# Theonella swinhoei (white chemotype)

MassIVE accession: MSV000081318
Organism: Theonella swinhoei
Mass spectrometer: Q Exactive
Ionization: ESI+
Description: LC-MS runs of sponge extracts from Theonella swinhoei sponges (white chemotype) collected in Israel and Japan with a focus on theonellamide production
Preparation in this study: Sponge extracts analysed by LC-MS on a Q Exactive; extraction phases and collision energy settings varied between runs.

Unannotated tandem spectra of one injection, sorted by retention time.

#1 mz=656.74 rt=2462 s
[(149.0233, 296) | (157.1224, 409) | (159.1375, 43) | (171.1379, 232) | (172.1412, 102) | (173.0724, 45) | (173.1174, 57) | (175.1329, 999) | (176.1360, 117) | (193.0683, 99) | (195.0836, 421) | (227.2000, 497) | (228.2042, 260) | (229.2054, 54) | (233.1746, 449) | (285.0081, 108) | (291.2159, 103) | (299.0604, 116) | (307.2622, 159) | (355.0710, 48) | (358.1952, 251) | (367.2701, 52) | (389.1600, 291) | (390.1649, 133) | (430.2177, 182) | (462.1873, 154) | (463.1894, 49)]

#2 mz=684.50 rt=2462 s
[(157.1222, 360) | (159.1376, 80) | (175.1328, 996) | (176.1362, 105) | (195.0838, 551) | (196.0870, 74) | (208.1331, 79) | (227.2004, 79) | (233.1745, 502) | (234.1772, 86) | (240.1057, 72) | (285.0092, 104) | (291.2157, 129) | (296.1696, 88) | (299.0607, 83) | (307.2630, 93) | (353.2655, 357) | (355.0690, 138) | (358.1964, 124) | (359.0277, 117) | (389.1599, 334) | (390.1632, 93) | (402.2108, 75) | (416.1469, 279) | (417.1521, 72) | (457.2639, 999) | (458.2677, 325) | (459.2657, 83)]

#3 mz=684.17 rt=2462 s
[(157.1222, 342) | (159.1380, 95) | (171.1379, 113) | (173.1176, 65) | (175.1328, 999) | (176.1365, 108) | (195.0837, 468) | (208.1328, 81) | (227.2000, 150) | (228.2038, 102) | (233.1743, 509) | (234.1778, 70) | (240.1045, 79) | (251.1852, 64) | (285.0092, 93) | (291.2152, 102) | (296.1686, 99) | (299.0619, 67) | (307.2628, 84) | (353.2656, 257) | (354.2687, 64) | (355.0690, 118) | (358.1961, 114) | (359.0276, 77) | (389.1603, 283) | (416.1469, 279) | (457.2638, 908) | (458.2677, 256)]

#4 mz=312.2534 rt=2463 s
[(55.0551, 145) | (57.0344, 271) | (57.0707, 999) | (67.0550, 147) | (69.0706, 307) | (71.0863, 896) | (81.0705, 403) | (83.0862, 341) | (85.1018, 554) | (89.0604, 120) | (91.0545, 122) | (95.0860, 576) | (97.1017, 208) | (103.0759, 76) | (109.1016, 266) | (123.1171, 169) | (130.1589, 69) | (310.3095, 83)]

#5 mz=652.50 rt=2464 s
[(171.1379, 787) | (172.1411, 90) | (175.1328, 59) | (199.1692, 152) | (227.2004, 999) | (228.2037, 155)]

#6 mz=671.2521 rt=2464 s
[(215.1637, 76) | (227.2004, 514) | (233.1745, 999) | (234.1781, 168) | (251.1843, 107) | (285.0090, 158) | (291.2165, 277) | (299.0618, 106) | (307.2633, 127) | (309.2255, 108) | (349.2569, 85) | (355.0691, 190) | (356.0707, 73) | (359.0271, 96) | (367.2667, 75) | (425.3094, 82) | (447.2913, 87) | (505.3319, 76) | (563.3736, 75) | (621.4171, 119)]

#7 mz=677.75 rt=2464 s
[(157.1222, 62) | (171.1377, 725) | (175.1327, 151) | (227.2002, 999) | (233.1743, 80) | (313.2731, 89)]

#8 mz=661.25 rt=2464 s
[(149.0233, 135) | (157.1223, 384) | (159.1380, 92) | (173.1175, 58) | (175.1328, 999) | (176.1362, 90) | (233.1745, 465) | (234.1780, 56) | (251.1848, 49) | (285.0094, 54) | (291.2160, 110) | (299.0612, 46) | (307.2627, 103) | (309.2263, 50) | (313.2734, 95) | (349.2592, 43) | (355.0695, 61) | (367.2680, 43) | (447.2928, 46) | (505.3333, 49) | (563.3761, 43) | (621.4182, 60) | (658.4588, 62) | (659.4546, 61)]

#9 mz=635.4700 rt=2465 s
[(133.0860, 57) | (157.1222, 59) | (171.1378, 806) | (172.1412, 95) | (175.1328, 124) | (199.1691, 164) | (227.2003, 999) | (228.2036, 170) | (233.1744, 60)]

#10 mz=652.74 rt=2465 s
[(171.1378, 801) | (172.1411, 89) | (175.1327, 51) | (199.1691, 161) | (227.2002, 999) | (228.2036, 162)]

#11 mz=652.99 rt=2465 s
[(171.1379, 771) | (172.1411, 99) | (175.1328, 58) | (199.1692, 166) | (227.2004, 999) | (228.2037, 164)]

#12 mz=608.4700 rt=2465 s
[(171.1378, 802) | (172.1411, 99) | (175.1327, 78) | (199.1691, 329) | (200.1724, 41) | (227.2002, 999) | (228.2036, 155) | (309.2782, 95)]

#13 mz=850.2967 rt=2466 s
[(176.1361, 188) | (177.1120, 184) | (217.1949, 163) | (219.2103, 160) | (227.2004, 549) | (233.1742, 815) | (239.2374, 228) | (245.2262, 165) | (263.2370, 189) | (265.2520, 169) | (285.0094, 600) | (291.2170, 215) | (299.0615, 999) | (299.2576, 253) | (300.0616, 259) | (307.2624, 340) | (309.2771, 165) | (313.2733, 585) | (323.2564, 226) | (355.0697, 884) | (356.0698, 226) | (359.0283, 561) | (549.4901, 290) | (551.5029, 514) | (577.5193, 525) | (578.5236, 271) | (579.5356, 342) | (834.6613, 312)]

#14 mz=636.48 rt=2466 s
[(133.0859, 51) | (157.1223, 66) | (171.1379, 781) | (172.1411, 93) | (175.1329, 156) | (199.1691, 155) | (227.2003, 999) | (228.2037, 166) | (233.1743, 70)]

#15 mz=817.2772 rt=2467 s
[(175.1329, 999) | (176.1363, 99) | (227.1999, 127) | (233.1745, 568) | (234.1776, 86) | (247.2419, 206) | (265.2525, 174) | (282.2788, 361) | (285.0091, 318) | (291.2164, 133) | (299.0615, 387) | (307.2629, 214) | (313.2738, 103) | (355.0695, 385) | (356.0700, 147) | (357.0681, 95) | (359.0274, 241) | (416.1485, 96) | (447.2921, 123) | (457.2650, 122) | (485.3449, 108) | (505.3337, 130) | (563.3743, 135) | (621.4168, 182) | (679.4601, 159) | (737.5005, 181) | (795.5448, 168) | (815.5551, 94)]

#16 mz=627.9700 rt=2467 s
[(133.0859, 108) | (157.1222, 138) | (167.0555, 83) | (175.1328, 294) | (223.0634, 396) | (224.0645, 64) | (225.0425, 237) | (227.2003, 589) | (228.2033, 67) | (233.1745, 101) | (247.2419, 65) | (261.2210, 72) | (268.9779, 103) | (282.2789, 146) | (285.0092, 832) | (286.0098, 200) | (287.0065, 78) | (299.0612, 561) | (300.0620, 140) | (301.0587, 68) | (307.2621, 88) | (313.2730, 96) | (355.0694, 999) | (356.0700, 338) | (357.0677, 165) | (359.0278, 429) | (360.0285, 141) | (361.0258, 79)]

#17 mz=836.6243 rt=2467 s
[(175.1329, 999) | (227.2002, 227) | (233.1744, 509) | (239.2363, 105) | (285.0093, 302) | (291.2156, 126) | (299.0612, 140) | (307.2625, 164) | (313.2725, 161) | (337.9248, 155) | (355.0694, 563) | (356.0693, 184) | (357.0689, 103) | (359.0274, 179) | (363.9405, 327) | (447.2916, 104) | (505.3346, 110) | (537.4857, 192) | (551.5025, 145) | (563.3777, 122) | (563.5033, 227) | (565.5182, 237) | (577.5193, 106) | (621.4168, 130) | (679.4595, 136) | (688.6089, 116) | (737.5016, 162) | (795.5421, 146)]

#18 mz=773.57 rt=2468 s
[(175.1330, 999) | (176.1362, 105) | (177.1122, 100) | (195.0838, 96) | (225.0426, 78) | (227.2005, 170) | (233.1746, 503) | (255.2317, 80) | (268.9778, 77) | (282.2790, 107) | (285.0093, 470) | (286.0101, 126) | (287.0073, 87) | (291.2165, 127) | (299.0611, 284) | (300.0623, 78) | (307.2628, 274) | (313.2739, 188) | (323.2582, 77) | (355.0695, 675) | (356.0700, 251) | (357.0691, 140) | (359.0281, 330) | (360.0284, 115) | (367.2688, 82) | (505.3355, 76) | (621.4158, 82) | (737.5016, 87)]

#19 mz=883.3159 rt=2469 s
[(227.2003, 220) | (233.1744, 999) | (234.1774, 138) | (251.1837, 120) | (265.2517, 89) | (282.2786, 102) | (283.2624, 89) | (285.0090, 340) | (291.2164, 188) | (299.0612, 407) | (300.0612, 115) | (307.2629, 268) | (309.2267, 105) | (313.2731, 356) | (323.2575, 155) | (328.1791, 93) | (329.1792, 89) | (349.2588, 95) | (355.0691, 466) | (356.0692, 184) | (357.0688, 115) | (359.0283, 403) | (360.0279, 133) | (361.0239, 104) | (363.9406, 169) | (732.6328, 97) | (864.7116, 129) | (865.7079, 93)]

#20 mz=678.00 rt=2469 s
[(157.1223, 49) | (171.1378, 777) | (175.1328, 154) | (227.2003, 999) | (228.2039, 51) | (233.1744, 70) | (313.2733, 53)]

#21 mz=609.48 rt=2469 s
[(171.1378, 764) | (172.1412, 115) | (199.1692, 145) | (227.2003, 999) | (228.2037, 176) | (285.0094, 59) | (355.0692, 47)]

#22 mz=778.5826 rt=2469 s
[(175.1329, 999) | (225.0428, 89) | (227.2001, 88) | (233.1745, 502) | (285.0091, 423) | (286.0097, 97) | (291.2164, 125) | (299.0613, 446) | (300.0620, 109) | (307.2625, 232) | (313.2736, 93) | (355.0696, 549) | (356.0706, 176) | (357.0684, 105) | (359.0282, 404) | (360.0279, 135) | (361.0258, 74) | (363.9390, 86) | (367.2668, 96) | (389.2495, 76) | (447.2917, 98) | (499.3893, 443) | (505.3357, 116) | (523.4716, 92) | (563.3759, 119) | (621.4172, 141) | (679.4611, 125) | (737.5014, 155)]

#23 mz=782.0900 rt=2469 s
[(171.1381, 269) | (175.1330, 999) | (176.1360, 125) | (227.2006, 476) | (233.1745, 393) | (283.2624, 568) | (284.2659, 130) | (285.0092, 556) | (286.0100, 151) | (299.0614, 546) | (300.0613, 128) | (307.2633, 238) | (355.0696, 641) | (356.0698, 254) | (357.0690, 154) | (359.0277, 543) | (360.0285, 155) | (389.2504, 148) | (447.2924, 161) | (499.3893, 624) | (500.3932, 237) | (505.3341, 162) | (509.4541, 131) | (523.4723, 176) | (563.3761, 168) | (621.4217, 229) | (679.4580, 224) | (737.5014, 181)]

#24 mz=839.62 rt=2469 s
[(173.1173, 64) | (175.1329, 999) | (225.0420, 60) | (227.2000, 245) | (233.1747, 420) | (234.1781, 55) | (285.0087, 329) | (286.0094, 182) | (287.0071, 59) | (291.2164, 73) | (299.0615, 277) | (307.2625, 177) | (355.0690, 690) | (356.0698, 192) | (357.0670, 128) | (359.0279, 276) | (360.0280, 54) | (363.9397, 182) | (367.2685, 67) | (447.2925, 146) | (505.3377, 67) | (563.3727, 67) | (621.4211, 77) | (679.4645, 62) | (688.6041, 74) | (737.5005, 74) | (795.5408, 153) | (820.6832, 59)]

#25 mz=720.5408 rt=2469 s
[(149.0234, 350) | (157.1223, 356) | (175.1329, 999) | (176.1366, 97) | (227.2003, 216) | (233.1745, 456) | (283.2617, 133) | (285.0092, 428) | (286.0101, 116) | (291.2126, 98) | (299.0618, 331) | (307.2632, 266) | (355.0694, 564) | (356.0707, 193) | (357.0692, 119) | (359.0274, 274) | (360.0282, 105) | (447.2923, 111) | (505.3337, 105) | (528.4986, 214) | (563.3762, 119) | (621.4188, 109) | (660.5756, 115) | (672.3184, 104) | (673.3184, 111) | (679.4602, 130) | (704.6034, 525) | (718.4489, 100)]

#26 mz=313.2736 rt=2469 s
[(55.0551, 181) | (57.0344, 315) | (57.0707, 999) | (67.0550, 390) | (69.0706, 487) | (71.0863, 845) | (81.0705, 781) | (83.0861, 548) | (85.0653, 142) | (85.1018, 516) | (89.0603, 130) | (91.0546, 331) | (93.0705, 178) | (95.0860, 829) | (97.1017, 416) | (107.0859, 236) | (109.1016, 617) | (111.0805, 127) | (121.1015, 235) | (123.1171, 284) | (131.0858, 128) | (133.1013, 266) | (135.1167, 206) | (149.1322, 190) | (159.1168, 576) | (173.1318, 268) | (225.0427, 152) | (313.2732, 159)]

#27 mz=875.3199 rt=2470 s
[(227.2009, 229) | (233.1745, 999) | (234.1780, 137) | (247.2413, 130) | (251.1846, 134) | (265.2520, 145) | (282.2789, 165) | (285.0087, 224) | (291.2161, 254) | (299.0610, 107) | (307.2626, 147) | (309.2260, 131) | (349.2567, 103) | (355.0698, 298) | (359.0294, 163) | (389.2496, 116) | (425.3119, 98) | (447.2905, 158) | (505.3328, 217) | (563.3776, 249) | (577.5138, 211) | (621.4213, 177) | (679.4626, 289) | (737.5031, 243) | (795.5463, 264) | (796.5407, 110) | (853.5837, 257) | (854.5868, 151)]

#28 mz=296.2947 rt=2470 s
[(55.0551, 295) | (57.0707, 847) | (58.0295, 759) | (67.0550, 309) | (69.0706, 999) | (71.0862, 678) | (81.0705, 660) | (83.0861, 893) | (85.1017, 427) | (93.0704, 253) | (95.0860, 738) | (97.0652, 202) | (97.1016, 792) | (100.0761, 419) | (107.0860, 216) | (109.1015, 441) | (111.0809, 148) | (111.1171, 301) | (114.0915, 452) | (121.1015, 320) | (123.1170, 235) | (128.1071, 445) | (135.1169, 313) | (142.1226, 223) | (148.9895, 152) | (149.1325, 171) | (283.0301, 572) | (296.2944, 311)]

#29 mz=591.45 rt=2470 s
[(157.1224, 46) | (171.1379, 804) | (172.1412, 95) | (175.1328, 82) | (199.1692, 115) | (227.2004, 999) | (228.2038, 162) | (285.0093, 62)]

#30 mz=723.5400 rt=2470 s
[(157.1223, 391) | (167.0340, 167) | (171.1379, 504) | (175.1329, 999) | (227.2004, 651) | (228.2040, 99) | (233.1745, 423) | (255.2316, 177) | (285.0088, 381) | (286.0095, 98) | (291.2131, 113) | (299.0615, 265) | (300.0616, 92) | (307.2633, 225) | (354.2092, 156) | (355.0695, 480) | (356.0709, 157) | (357.0676, 130) | (359.0280, 247) | (367.2671, 112) | (447.2939, 143) | (505.3328, 156) | (528.4980, 158) | (563.3778, 134) | (621.4192, 152) | (679.4572, 121) | (704.6044, 302) | (705.6077, 143)]
